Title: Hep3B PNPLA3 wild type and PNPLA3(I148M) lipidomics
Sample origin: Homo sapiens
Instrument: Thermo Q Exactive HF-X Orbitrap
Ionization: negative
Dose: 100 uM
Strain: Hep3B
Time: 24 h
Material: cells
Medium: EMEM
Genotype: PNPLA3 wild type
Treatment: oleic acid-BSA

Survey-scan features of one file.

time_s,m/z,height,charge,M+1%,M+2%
879,968.5826,3.6e5,-,-,-
879,764.5600,9.2e4,1,63,-
879,770.6310,8.1e4,-,-,-
879,966.6225,5.2e4,-,-,-
879,1617.2488,4.6e4,1,99,-
880,708.6152,1.2e5,1,31,-
880,1178.7792,5.7e4,-,-,-
880,743.5430,4.8e4,-,-,-
880,723.4980,4.5e4,-,-,-
881,776.6019,7.8e4,-,-,-
881,853.6604,6.7e4,-,-,-
881,959.6025,6.3e4,1,66,-
881,780.6366,4.6e4,-,-,-
881,230.9858,3.9e4,-,-,-
882,897.6320,3.9e5,1,53,-
882,769.6222,2.2e5,-,-,-
882,1164.7624,1.6e5,1,71,29
882,965.6199,9.3e4,-,-,-
882,214.4752,8.2e4,-,-,-
882,930.5458,7.1e4,-,-,-
882,1062.5839,5.5e4,-,-,-
882,873.5675,4.7e4,-,-,-
882,924.5286,4.1e4,-,-,-
883,862.5590,2.0e5,1,50,-
883,864.5728,1.2e5,-,-,-
883,892.6068,1.0e5,1,51,-
883,894.6283,8.2e4,1,51,-
883,650.5729,7.9e4,1,56,-
883,737.5787,7.8e4,1,46,-
883,718.5626,5.2e4,-,-,-
883,1321.3272,5.0e4,-,-,-
883,1075.8842,4.9e4,-,-,-
884,736.5732,8.7e4,-,-,-
884,699.4969,6.4e4,1,47,-
884,1309.8362,6.0e4,1,85,-
884,917.5754,5.9e4,-,-,-
884,1423.8275,9.6e4,1,87,40
884,668.5843,5.7e4,-,-,-
884,232.9308,5.0e4,-,-,-
884,756.5538,3.9e4,-,-,-
885,882.6237,1.2e5,1,67,-
885,647.4661,5.7e4,-,-,-
885,865.5768,4.7e4,-,-,-
886,1323.3260,8.9e4,1,61,-
886,1322.3289,6.7e4,-,-,-
886,1390.3165,5.2e4,1,67,57
887,1249.8152,1.9e5,1,86,35
887,986.7159,4.7e4,-,-,-
888,884.6387,3.3e5,1,63,-
888,624.5575,2.8e5,1,45,-
888,829.6048,9.9e4,-,-,-
888,899.6402,7.3e4,-,-,-
888,1221.7939,4.1e4,-,-,-
889,1032.7209,2.9e5,1,73,24
889,732.5550,1.9e5,1,38,-
889,612.5578,1.2e5,1,45,-
889,680.5460,8.7e4,1,43,-
890,692.5451,2.5e5,1,45,-
890,1305.8397,1.1e5,1,64,-
890,300.0964,1.1e5,-,-,-
891,876.6251,9.8e4,1,59,-
891,987.7184,4.3e4,-,-,-
892,776.5453,1.5e5,-,-,-
894,803.5895,8.1e4,-,-,-
894,219.8782,7.0e4,-,-,-
894,430.0689,4.0e4,-,-,-
894,811.5822,9.9e4,-,-,-
894,1219.8045,9.6e4,1,90,-
894,216.8792,6.9e4,-,-,-
894,1002.7097,6.3e4,1,58,-
894,230.9313,4.9e4,-,-,-
894,724.5706,4.8e4,-,-,-
894,629.4433,4.8e4,-,-,-
894,595.3256,4.2e4,-,-,-
895,777.6348,1.9e5,-,-,-
895,271.0160,1.6e5,-,-,-
895,649.5139,1.1e5,1,45,-
895,1173.8011,4.1e4,1,69,-
896,794.6326,3.0e5,-,-,-
896,676.5891,2.3e5,1,42,-
896,815.6043,2.2e5,-,-,-
896,1095.8535,2.0e5,-,-,-
896,1168.7510,1.5e5,1,70,61
896,820.6084,8.2e4,-,-,-
896,220.8771,8.0e4,-,-,-
896,407.1685,7.8e4,-,-,-
896,867.5934,7.8e4,-,-,-
896,1308.7352,5.6e4,1,81,-
896,750.5865,5.3e4,1,60,-
896,1262.7380,5.0e4,1,118,61
896,1196.7711,4.8e4,-,-,-
896,221.8785,4.5e4,-,-,-
897,1132.7715,3.0e5,1,69,21
897,1314.7515,1.8e5,1,73,29
897,875.6861,1.6e5,1,53,19
897,222.8778,1.3e5,-,-,-
897,859.5877,9.6e4,-,-,-
897,1382.7430,7.7e4,1,62,-
897,1038.6772,5.8e4,1,67,-
897,224.8799,5.2e4,-,-,-
897,807.6504,4.4e4,-,-,-
899,866.5898,1.1e5,-,-,-
899,685.5059,4.8e4,-,-,-
900,805.6441,3.3e5,1,45,-
900,940.6708,4.5e4,-,-,-
900,218.8775,4.4e4,-,-,-
900,658.4779,4.3e4,-,-,-
900,867.6334,4.0e4,-,-,-
901,840.6577,2.4e5,1,57,17
901,735.5827,1.1e5,-,-,-
901,782.5712,5.6e4,1,58,-
901,839.6175,4.9e4,-,-,-
902,872.6836,2.7e5,1,55,20
902,906.5455,1.1e5,1,44,-
902,974.5328,5.4e4,-,-,-
902,706.5991,5.1e4,1,44,-
902,821.6120,5.0e4,-,-,-
902,913.6547,4.1e4,-,-,-
903,838.5584,2.9e5,1,54,13
903,1482.9046,2.6e5,1,89,39
903,900.5300,5.1e4,-,-,-
903,968.5189,3.9e4,-,-,-
904,783.6371,1.3e5,-,-,-
904,1161.7349,8.7e4,1,70,30
904,860.5892,7.5e4,1,31,-
904,911.6483,2.6e5,1,57,-
904,1381.8566,2.5e5,1,79,44
904,866.6307,6.6e4,-,-,-
904,718.5616,5.6e4,-,-,-
904,1449.8427,5.3e4,1,74,49
905,751.5163,5.4e4,1,49,-
906,979.6349,8.8e4,-,-,-
906,870.5629,6.8e4,1,68,-
907,794.6118,1.4e5,1,70,-
907,1347.8120,7.7e4,1,60,-
907,367.9067,7.5e4,-,-,-
907,1047.6224,4.3e4,-,-,-
908,650.5730,2.8e5,1,41,-
908,726.6250,2.7e5,1,63,-
908,473.2824,1.6e5,-,-,-
908,1194.7743,1.4e5,1,71,51
908,680.6198,9.6e4,1,65,-
908,528.4697,8.5e4,-,-,-
908,239.0922,7.3e4,-,-,-
908,269.2123,5.9e4,-,-,-
908,500.4387,5.7e4,-,-,-
908,255.2328,5.4e4,-,-,-
908,556.5011,5.2e4,-,-,-
908,462.3226,4.4e4,-,-,-
908,249.1495,4.0e4,-,-,-
909,613.5050,2.8e5,1,50,-
909,248.9481,8.4e4,-,-,-
909,1142.7329,8.0e4,-,-,-
909,315.2539,6.7e4,-,-,-
909,739.5548,6.4e4,-,-,-
909,210.8836,6.4e4,-,-,-
909,588.8971,5.0e4,-,-,-
909,466.9000,4.9e4,-,-,-
909,285.2434,4.8e4,-,-,-
909,682.5984,4.6e4,-,-,-
909,530.8673,4.2e4,-,-,-
909,771.3960,3.9e4,-,-,-
910,439.4156,3.5e5,1,30,-
910,232.9863,3.1e5,-,-,-
910,523.5095,2.4e5,1,43,-
910,784.5866,2.4e5,1,50,-
910,709.6467,2.4e5,-,-,-
910,212.9104,2.0e5,-,-,-
910,452.9226,1.9e5,-,-,-
910,411.3843,1.6e5,1,32,-
910,629.4920,1.6e5,1,42,25
910,496.4818,1.6e5,-,-,-
910,1234.0414,1.5e5,1,90,-
910,511.4732,1.3e5,1,34,-
910,313.2383,9.7e4,-,-,-
910,565.5565,9.6e4,-,-,-
910,692.5840,8.2e4,-,-,-
910,1204.7910,7.3e4,1,80,-
910,383.3530,7.2e4,-,-,-
910,1007.8967,6.9e4,-,-,-
910,508.8760,6.7e4,-,-,-
910,267.0098,6.5e4,-,-,-
910,784.6424,6.4e4,-,-,-
910,396.8912,6.2e4,-,-,-
910,707.5076,6.1e4,-,-,-
910,757.6468,5.8e4,-,-,-
910,468.8965,5.6e4,-,-,-
910,767.5807,5.3e4,-,-,-
910,369.3375,5.1e4,-,-,-
910,398.3722,5.0e4,-,-,-
910,482.8768,4.9e4,-,-,-
910,1144.7352,4.8e4,-,-,-
910,248.9406,4.8e4,-,-,-
910,980.6381,4.7e4,-,-,-
910,650.8683,4.7e4,-,-,-
910,229.1442,4.5e4,-,-,-
910,423.4209,4.4e4,-,-,-
910,326.1875,4.3e4,-,-,-
910,260.9161,4.3e4,-,-,-
910,525.4705,4.3e4,-,-,-
910,327.2904,4.1e4,-,-,-
910,229.1805,4.1e4,-,-,-
911,509.4937,3.6e5,1,37,10
911,701.5842,2.6e5,-,-,-
911,1106.7552,2.6e5,1,60,31
911,610.5610,2.5e5,1,29,-
911,425.4001,2.3e5,1,35,-
911,581.5270,2.1e5,1,37,-
911,395.3893,2.0e5,1,23,-
911,537.5252,2.0e5,-,-,-
911,551.5411,1.6e5,1,35,-
911,743.5950,1.6e5,1,64,-
911,339.1998,1.2e5,-,-,-
911,283.2643,9.9e4,-,-,-
911,299.2591,9.6e4,-,-,-
911,1288.7359,9.1e4,1,93,37
911,579.5723,8.4e4,-,-,-
911,539.5050,8.4e4,1,38,-
911,715.5519,8.0e4,1,48,-
911,773.6412,7.5e4,1,44,-
911,285.2070,7.5e4,-,-,-
911,462.8798,7.1e4,-,-,-
911,311.2228,6.9e4,-,-,-
911,465.4311,6.8e4,-,-,-
911,761.6054,6.7e4,-,-,-
911,593.5880,6.5e4,-,-,-
911,409.3111,5.8e4,-,-,-
911,385.9387,5.6e4,-,-,-
911,317.9512,5.2e4,-,-,-
911,306.9190,5.1e4,-,-,-
911,567.5365,5.0e4,-,-,-
911,685.5891,4.8e4,-,-,-
911,309.1710,4.3e4,-,-,-
911,420.9057,4.2e4,-,-,-
911,283.1914,4.2e4,-,-,-
911,457.3884,4.1e4,-,-,-
911,525.4901,4.1e4,-,-,-
911,743.6345,4.0e4,-,-,-
912,228.9055,3.4e5,-,-,-
912,1260.0579,2.9e5,1,95,49
912,311.1686,2.3e5,-,-,-
912,362.9412,1.9e5,-,-,-
912,277.1445,1.5e5,1,28,-
912,514.8929,1.5e5,-,-,-
912,483.4418,9.0e4,-,-,-
912,754.5764,8.2e4,1,47,-
912,281.2487,7.4e4,-,-,-
912,271.2280,7.0e4,-,-,-
912,658.5113,7.0e4,-,-,-
912,329.2332,6.5e4,-,-,-
912,398.9122,6.5e4,-,-,-
912,479.4470,6.2e4,-,-,-
912,285.9085,5.4e4,-,-,-
912,328.9036,5.1e4,-,-,-
912,507.4782,5.1e4,-,-,-
912,243.1963,4.6e4,-,-,-
912,424.9117,4.6e4,-,-,-
912,618.8513,4.5e4,-,-,-
912,220.1465,4.3e4,-,-,-
912,834.5296,4.2e4,-,-,-
913,226.9654,3.3e5,1,14,14
913,481.3322,3.1e5,1,32,-
913,304.9139,2.2e5,-,-,-
913,682.5284,2.1e5,-,-,-
913,325.1842,2.0e5,-,-,-
913,294.9527,1.9e5,-,-,-
913,236.1052,1.4e5,-,-,-
913,846.6693,1.4e5,1,34,-
913,221.1543,1.4e5,-,-,-
913,397.3685,1.3e5,-,-,-
913,288.9364,1.2e5,-,-,-
913,203.0597,1.1e5,-,-,-
913,1289.8448,6.7e4,-,-,-
913,334.9972,6.1e4,-,-,-
913,706.5998,5.6e4,1,69,-
913,257.2120,5.4e4,-,-,-
913,229.9056,5.4e4,-,-,-
913,414.8894,5.1e4,-,-,-
913,247.8192,5.1e4,-,-,-
913,402.9845,4.8e4,-,-,-
913,274.9768,4.7e4,-,-,-
913,474.2860,4.6e4,-,-,-
913,566.5600,4.1e4,-,-,-
914,726.6460,3.5e5,1,25,-
914,264.9343,2.3e5,-,-,-
914,372.9015,1.2e5,-,-,-
914,248.9450,1.2e5,-,-,-
914,702.5856,1.2e5,-,-,-
914,440.8884,1.1e5,-,-,-
914,297.2434,8.5e4,-,-,-
914,211.0972,7.6e4,-,-,-
914,430.9298,6.1e4,-,-,-
914,521.4939,6.0e4,-,-,-
914,527.3378,5.7e4,-,-,-
914,665.2257,5.3e4,-,-,-
914,265.1478,5.0e4,-,-,-
914,794.4118,5.0e4,-,-,-
914,751.5750,4.6e4,-,-,-
914,272.9591,4.0e4,-,-,-
914,1028.8694,3.9e5,1,41,-
914,446.9057,2.5e5,-,-,-
914,708.5468,2.1e5,-,-,-
914,520.9099,1.8e5,-,-,-
914,814.6418,1.7e5,1,41,-
914,368.9615,1.3e5,-,-,-
914,765.5695,1.3e5,1,39,-
914,710.6499,1.1e5,-,-,-
914,248.8883,1.1e5,-,-,-
914,1314.0622,1.1e5,1,78,49
914,332.9217,1.1e5,-,-,-
914,300.9741,1.0e5,-,-,-
914,797.4120,1.0e5,-,-,-
914,1340.0668,9.0e4,1,67,-
914,906.6344,8.4e4,1,57,-
914,400.9091,8.3e4,-,-,-
914,404.9291,8.2e4,-,-,-
914,538.5288,8.2e4,-,-,-
914,748.6190,8.2e4,-,-,-
914,733.5220,8.0e4,-,-,-
914,394.8923,7.7e4,-,-,-
914,336.9416,7.4e4,-,-,-
914,582.8802,7.4e4,-,-,-
914,727.5991,7.1e4,1,51,-
914,493.4627,6.6e4,-,-,-
914,455.4106,6.4e4,-,-,-
914,910.6541,6.3e4,-,-,-
914,758.6507,6.2e4,-,-,-
914,348.9541,5.7e4,-,-,-
914,356.9241,5.6e4,-,-,-
914,248.9795,5.4e4,-,-,-
914,488.8936,5.0e4,-,-,-
914,268.9543,4.9e4,-,-,-
914,828.5759,4.8e4,-,-,-
914,1008.9017,4.8e4,-,-,-
914,795.4122,4.7e4,1,75,-
914,257.1758,4.3e4,-,-,-
914,286.0267,4.0e4,-,-,-
914,333.9381,3.9e4,-,-,-
915,527.4667,1.9e5,-,-,-
915,555.4986,1.3e5,-,-,-
915,702.5461,1.1e5,1,64,-
915,970.7200,8.7e4,-,-,-
915,214.4781,8.5e4,-,-,-
915,204.9700,7.6e4,-,-,-
915,864.5750,7.5e4,1,58,-
915,249.0286,7.4e4,-,-,-
915,485.4198,6.6e4,-,-,-
915,238.9316,6.2e4,-,-,-
915,513.4515,5.8e4,-,-,-
915,1310.0719,5.3e4,-,-,-
915,250.1090,4.9e4,-,-,-
915,541.4831,4.3e4,-,-,-
915,464.9552,4.3e4,-,-,-
916,499.4353,1.5e5,-,-,-
916,583.5300,8.6e4,1,44,-
916,826.5591,7.9e4,1,48,-
916,1084.7124,7.6e4,1,47,-
916,588.8976,5.6e4,-,-,-
917,329.0326,2.1e5,-,-,-
917,596.5625,1.8e5,1,41,-
918,700.6100,6.4e4,-,-,-
918,430.0690,3.9e4,-,-,-
919,777.5345,8.2e4,-,-,-
919,1187.7508,8.0e4,1,72,-
919,1068.6886,7.6e4,1,65,-
919,1208.7899,5.0e4,-,-,-
919,796.5493,3.9e4,-,-,-
920,824.6627,1.5e5,1,55,-
920,768.5971,6.4e4,-,-,-
920,664.5507,4.9e4,-,-,-
920,873.6378,4.4e4,-,-,-
921,1032.7210,1.4e5,1,53,26
921,938.6557,1.2e5,1,53,-
921,869.6780,1.4e5,-,-,-
921,843.5948,1.1e5,-,-,-
921,839.6187,4.9e4,1,65,49
923,820.5887,1.0e5,1,48,-
923,742.6322,5.7e4,-,-,-
923,757.6237,4.2e4,1,50,-
923,1466.9095,2.8e5,1,90,43
923,220.8772,8.6e4,-,-,-
923,860.5900,8.3e4,-,-,-
924,886.6373,5.6e4,-,-,-
924,224.8799,5.3e4,-,-,-
925,846.6237,3.3e5,-,-,-
927,872.6373,8.3e4,-,-,-
927,844.5977,6.9e4,-,-,-
928,847.6261,1.7e5,-,-,-
928,1246.7654,1.0e5,1,86,51
928,846.5632,9.3e4,1,55,-
928,1058.6973,6.5e4,1,60,-
928,944.7054,5.9e4,1,51,-
928,218.8776,5.5e4,-,-,-
928,908.6416,4.4e4,1,52,-
928,914.5512,4.2e4,-,-,-
928,1097.8595,4.2e4,-,-,-
929,808.5868,1.8e5,1,68,20
929,618.5830,1.5e5,1,42,-
929,840.6580,1.3e5,1,58,-
929,1331.8165,1.0e5,1,70,22
